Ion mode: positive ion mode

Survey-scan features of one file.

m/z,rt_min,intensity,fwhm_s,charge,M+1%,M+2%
195.993,10.64,3.7e3,7,-,-,-
294.866,10.64,3.6e3,5,-,-,-
127.459,10.64,2.7e3,5,-,-,-
293.855,10.64,2.7e3,2,-,-,-
101.951,10.64,2.6e3,9,-,-,-
276.895,10.65,1.2e4,20,-,-,-
68.994,10.65,1.1e4,6,-,-,-
149.081,10.65,5.0e3,3,-,-,-
266.935,10.65,3.1e3,2,-,-,-
252.971,10.65,2.4e3,3,-,-,-
303.885,10.66,7.1e3,6,-,-,-
279.096,10.66,6.0e3,6,-,-,-
156.986,10.66,5.1e3,6,-,-,-
258.887,10.66,1.7e4,10,-,-,-
167.547,10.66,3.7e3,6,-,-,-
348.827,10.66,2.5e3,10,-,-,-
61.008,10.67,7.4e3,8,-,-,-
149.957,10.67,5.4e3,7,-,-,-
262.919,10.67,3.7e3,7,-,-,-
73.532,10.67,3.2e3,9,-,-,-
392.815,10.67,1.2e4,8,-,-,-
288.920,10.68,1.1e4,9,-,-,-
388.842,10.68,2.8e3,12,-,-,-
82.015,10.68,4.7e3,13,-,-,-
167.550,10.68,3.4e3,10,-,-,-
176.972,10.69,1.2e4,16,-,-,-
118.066,10.69,1.0e4,11,1,9,-
154.004,10.69,3.8e3,14,-,-,-
56.967,10.69,3.6e3,12,-,-,-
199.985,10.69,2.6e3,4,-,-,-
233.965,10.69,2.5e3,3,-,-,-
239.966,10.69,1.5e4,3,-,-,-
112.957,10.69,1.4e4,11,-,-,-
272.933,10.69,7.0e3,7,-,-,-
237.907,10.69,5.6e3,9,-,-,-
244.946,10.69,5.3e3,11,-,-,-
325.870,10.69,3.2e3,11,-,-,-
123.040,10.70,1.5e4,17,-,-,-
372.873,10.70,4.2e3,3,1,28,-
349.856,10.70,2.4e3,9,-,-,-
218.908,10.70,2.4e3,4,-,-,-
297.875,10.70,7.1e3,10,-,-,-
236.939,10.70,6.7e3,12,-,-,-
191.942,10.70,3.7e3,27,-,-,-
282.907,10.70,3.7e3,8,-,-,-
331.843,10.71,7.6e3,11,-,-,-
272.936,10.71,7.5e3,6,-,-,-
156.041,10.71,4.3e3,5,2,21,-
211.957,10.71,2.8e3,11,-,-,-
315.879,10.71,2.7e3,9,-,-,-
168.023,10.71,2.5e3,13,-,-,-
148.977,10.71,5.7e3,16,-,-,-
315.872,10.71,2.6e3,5,-,-,-
321.898,10.71,2.4e3,13,-,-,-
208.943,10.72,1.7e4,15,1,11,-
237.910,10.72,5.4e3,3,-,-,-
231.904,10.72,4.8e3,5,-,-,-
265.900,10.72,4.1e3,5,-,-,-
372.867,10.72,3.9e3,8,1,27,-
226.955,10.72,3.4e3,4,-,-,-
89.940,10.72,2.7e3,6,-,-,-
199.188,10.72,3.8e3,76,-,-,-
176.554,10.72,2.8e3,26,-,-,-
257.979,10.73,5.7e3,16,-,-,-
169.046,10.73,4.6e3,29,-,-,-
245.917,10.73,2.4e3,3,-,-,-
338.902,10.74,2.8e3,18,-,-,-
165.047,10.75,2.8e3,16,-,-,-
261.898,10.75,3.9e3,15,-,-,-
226.955,10.76,3.4e3,10,-,-,-
218.974,10.79,7.6e3,22,-,-,-
302.926,10.79,5.2e3,21,-,-,-
215.927,10.79,2.7e3,8,-,-,-
177.950,10.80,5.8e3,35,-,-,-
276.899,10.81,8.6e3,3,-,-,-
155.989,10.82,3.5e3,3,-,-,-
217.997,10.82,2.7e3,4,-,-,-
279.092,10.83,5.7e3,17,1,21,-
320.938,10.84,2.7e3,30,-,-,-
279.910,10.84,2.8e3,8,-,-,-
199.979,10.84,2.7e3,12,-,-,-
248.904,10.85,5.9e3,3,-,-,-
175.536,10.85,2.4e3,28,-,-,-
318.898,10.87,5.4e3,23,1,11,-
231.904,10.88,3.0e3,9,-,-,-
184.000,10.89,4.5e3,15,-,-,-
279.910,10.89,3.1e3,2,-,-,-
307.904,10.90,3.6e3,15,-,-,-
252.962,10.90,2.4e3,3,-,-,-
407.831,10.91,2.6e3,26,-,-,-
155.989,10.91,4.7e3,5,-,-,-
166.470,10.91,2.6e3,24,-,-,-
218.977,10.92,6.5e3,3,-,-,-
236.939,10.92,4.8e3,6,-,-,-
234.949,10.92,4.2e3,11,-,-,-
334.871,10.92,3.8e3,18,-,-,-
259.895,10.93,8.4e3,23,-,-,-
295.880,10.94,3.2e3,26,-,-,-
217.994,10.94,3.2e3,7,-,-,-
277.867,10.94,2.7e3,2,-,-,-
142.974,10.95,8.3e3,7,-,-,-
152.996,10.95,3.7e3,16,-,-,-
145.955,10.95,2.8e3,24,-,-,-
252.962,10.95,2.7e3,2,-,-,-
195.959,10.96,5.2e3,14,-,-,-
336.909,10.97,5.7e3,31,-,-,-
288.920,10.97,2.6e3,21,-,-,-
219.896,10.99,4.8e3,19,-,-,-
323.879,10.99,3.2e3,34,-,-,-
257.979,10.99,4.3e3,3,-,-,-
272.926,10.99,2.8e3,10,-,-,-
155.991,11.00,4.9e3,17,-,-,-
279.910,11.00,3.4e3,6,-,-,-
88.954,11.00,1.9e4,2,-,-,-
198.941,11.00,1.4e4,2,-,-,-
194.154,11.00,9.6e3,29,-,-,-
77.039,11.00,8.3e3,2,-,-,-
280.098,11.00,7.5e3,2,-,-,-
350.835,11.00,7.5e3,2,-,-,-
100.111,11.00,5.8e3,2,-,-,-
187.928,11.00,3.2e3,1,-,-,-
317.055,11.00,2.8e3,2,-,-,-
239.966,11.01,2.4e3,8,-,-,-
276.895,11.01,8.0e3,22,-,-,-
352.880,11.01,2.5e3,24,-,-,-
152.994,11.03,3.9e3,19,-,-,-
217.994,11.04,3.4e3,17,-,-,-
274.958,11.04,3.2e3,7,-,-,-
247.891,11.04,3.0e3,2,-,-,-
261.895,11.04,3.3e3,6,-,-,-
165.982,11.04,2.7e3,33,-,-,-
425.842,11.07,2.5e3,11,-,-,-
279.907,11.09,3.6e3,5,-,-,-
231.904,11.09,2.4e3,9,-,-,-
305.900,11.10,7.1e3,32,-,-,-
254.997,11.10,3.9e3,3,-,-,-
278.935,11.10,3.6e3,24,-,-,-
247.891,11.11,2.8e3,4,-,-,-
236.939,11.11,4.9e3,10,-,-,-
190.965,11.11,2.4e3,11,-,-,-
290.945,11.12,4.3e3,4,-,-,-
195.960,11.14,5.6e3,13,-,-,-
111.969,11.15,5.9e3,3,-,-,-
354.920,11.15,3.8e3,18,-,-,-
169.045,11.18,3.4e3,43,-,-,-
272.929,11.18,2.7e3,3,-,-,-
234.946,11.19,2.7e3,3,-,-,-
111.968,11.20,5.0e3,23,-,-,-
194.152,11.20,5.0e3,9,-,-,-
155.979,11.21,3.7e3,4,-,-,-
347.820,11.21,3.0e3,4,-,-,-
254.997,11.22,4.2e3,5,-,-,-
220.169,11.23,2.7e3,9,-,-,-
259.895,11.24,4.1e3,4,-,-,-
216.083,11.24,2.6e3,3,-,-,-
355.041,11.24,2.6e3,24,-,-,-
195.957,11.24,5.3e3,29,-,-,-
274.958,11.26,3.1e3,9,-,-,-
354.919,11.27,3.7e3,33,-,-,-
112.955,11.27,3.1e3,14,-,-,-
260.922,11.28,3.9e3,3,-,-,-
194.155,11.29,4.5e3,5,-,-,-
236.939,11.30,4.4e3,7,-,-,-
272.933,11.31,2.8e3,7,-,-,-
254.997,11.32,4.2e3,8,-,-,-
259.895,11.32,3.2e3,2,-,-,-
231.904,11.32,2.7e3,8,-,-,-
274.958,11.33,3.3e3,5,-,-,-
216.083,11.34,2.9e3,8,-,-,-
247.891,11.35,2.7e3,12,-,-,-
194.152,11.37,4.3e3,9,-,-,-
236.939,11.37,4.0e3,11,-,-,-
290.941,11.39,6.4e3,3,-,-,-
260.925,11.39,4.1e3,11,-,-,-
195.962,11.40,5.0e3,3,-,-,-
220.169,11.40,2.8e3,3,-,-,-
194.156,11.41,4.1e3,4,-,-,-
278.935,11.41,3.5e3,11,-,-,-
155.975,11.41,3.8e3,28,-,-,-
247.894,11.45,2.4e3,1,-,-,-
357.077,11.47,2.6e3,12,-,-,-
112.957,11.48,2.6e3,3,-,-,-
278.935,11.49,3.0e3,18,-,-,-
198.941,11.50,1.4e4,3,-,-,-
77.039,11.50,1.4e4,1,-,-,-
188.921,11.50,1.0e4,2,-,-,-
350.836,11.50,8.6e3,1,-,-,-
280.100,11.50,7.9e3,2,-,-,-
345.884,11.50,7.8e3,3,-,-,-
100.113,11.50,6.7e3,2,-,-,-
491.829,11.50,6.3e3,3,-,-,-
192.942,11.50,3.3e3,1,-,-,-
187.927,11.50,3.0e3,3,-,-,-
250.942,11.50,2.4e3,2,-,-,-
220.166,11.51,2.8e3,6,-,-,-
112.978,11.51,2.7e3,12,-,-,-
307.903,11.51,2.7e3,4,-,-,-
231.904,11.52,2.9e3,9,-,-,-
274.958,11.53,3.5e3,8,-,-,-
254.993,11.53,3.8e3,1,-,-,-
